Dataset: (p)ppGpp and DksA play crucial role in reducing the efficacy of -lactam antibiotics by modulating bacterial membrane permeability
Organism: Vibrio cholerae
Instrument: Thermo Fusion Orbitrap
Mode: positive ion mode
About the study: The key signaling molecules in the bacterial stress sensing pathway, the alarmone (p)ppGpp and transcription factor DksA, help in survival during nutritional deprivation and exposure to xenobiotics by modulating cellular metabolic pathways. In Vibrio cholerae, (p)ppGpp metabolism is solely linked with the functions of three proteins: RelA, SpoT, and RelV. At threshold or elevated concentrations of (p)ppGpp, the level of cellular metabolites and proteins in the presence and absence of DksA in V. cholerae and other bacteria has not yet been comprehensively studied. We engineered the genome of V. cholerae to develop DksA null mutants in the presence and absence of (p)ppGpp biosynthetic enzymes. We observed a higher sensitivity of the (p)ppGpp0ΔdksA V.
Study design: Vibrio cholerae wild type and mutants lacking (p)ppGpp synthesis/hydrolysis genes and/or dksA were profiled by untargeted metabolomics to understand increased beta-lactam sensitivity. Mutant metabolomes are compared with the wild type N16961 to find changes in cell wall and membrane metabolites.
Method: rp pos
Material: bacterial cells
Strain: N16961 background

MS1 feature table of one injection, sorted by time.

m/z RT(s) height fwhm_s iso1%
385.7246 692 7.0e4 20 50
377.7385 694 7.7e5 14 45
735.4958 694 1.9e5 9 86
369.7497 694 1.9e5 16 48
738.5041 696 7.3e5 16 44
149.0122 696 2.1e5 29 -
101.0962 696 1.8e5 80 -
87.0806 696 1.2e5 78 -
379.2482 696 6.5e4 29 -
663.4539 696 5.0e4 25 50
339.1843 698 1.3e5 5 -
228.2322 698 7.6e4 7 -
552.4137 698 6.5e4 9 -
547.4585 698 5.4e4 7 -
522.5973 699 6.5e4 19 -
535.3895 699 4.8e4 21 -
353.2663 701 3.8e7 9 20
716.5229 701 1.9e7 25 44
331.2844 701 9.9e6 9 21
683.5433 701 9.5e6 9 41
348.3110 701 6.2e6 9 21
313.2738 701 3.6e6 9 21
515.3963 701 2.1e6 7 58
680.5346 701 1.8e6 7 79
369.2402 701 1.0e6 9 22
708.0151 701 8.2e5 9 84
507.4075 701 3.3e5 7 82
350.2579 701 2.1e5 9 52
700.0263 701 1.6e5 9 103
523.3823 701 1.6e5 7 -
730.5382 701 1.5e5 10 37
678.5067 701 1.3e5 19 44
407.2748 701 1.3e5 9 23
239.2369 701 1.1e5 9 -
355.0373 701 1.0e5 5 -
351.5085 701 1.0e5 5 -
282.2792 701 1.0e5 9 -
692.5214 701 9.1e4 10 -
271.2631 701 8.7e4 9 -
716.0010 701 8.5e4 7 -
376.3417 701 5.5e4 9 -
435.2050 701 5.4e4 9 -
415.2368 703 2.2e6 10 21
744.5535 703 8.0e5 19 42
745.5136 703 6.4e5 9 41
391.2843 703 5.4e5 10 25
399.2591 703 4.5e5 9 26
413.2662 703 4.2e5 10 23
431.2091 703 2.2e5 9 28
634.4441 703 2.2e5 12 37
743.5431 703 1.9e5 9 -
729.5360 703 1.2e5 9 -
900.6345 703 7.8e4 10 111
439.2034 703 6.5e4 10 -
664.4918 703 6.5e4 23 -
551.5036 703 5.6e4 64 -
542.8768 704 4.2e5 12 56
534.8881 704 6.4e4 12 -
270.2792 706 5.2e4 12 -
735.4960 708 1.2e5 11 72
556.5300 708 7.9e4 12 32
457.3500 708 7.2e4 10 27
501.3762 708 5.7e4 10 -
496.4208 708 5.7e4 9 32
540.4471 708 5.6e4 9 34
377.7385 710 8.2e5 12 43
378.7467 710 3.2e5 14 44
740.5208 710 1.7e5 14 44
369.7497 710 1.4e5 14 59
391.7541 710 7.7e4 14 54
512.5039 713 1.1e6 12 36
101.0033 713 8.3e4 37 -
162.9914 717 1.0e5 16 -
166.9849 719 5.4e4 76 -
116.9861 720 1.3e6 39 2
134.9966 720 5.4e5 37 2
149.0123 720 5.3e5 35 3
84.9599 720 4.9e5 39 -
133.0347 720 2.7e5 50 13
301.1687 720 1.5e5 43 17
102.9704 720 1.4e5 41 -
140.9525 720 7.1e4 35 -
101.0085 720 6.1e4 48 -
162.9914 722 1.1e5 16 -
297.2400 724 3.8e5 71 17
155.0295 724 1.3e5 37 5
283.2244 726 1.9e5 73 17
141.0139 727 5.8e4 39 -
127.0347 729 1.1e5 44 -
162.9914 738 9.0e4 30 -
153.0339 745 8.0e4 57 -
118.9791 749 6.1e4 96 -
125.0390 751 1.8e5 64 3
181.0287 751 6.7e4 59 6
198.9849 759 6.4e4 78 -
162.9914 774 5.4e4 14 -
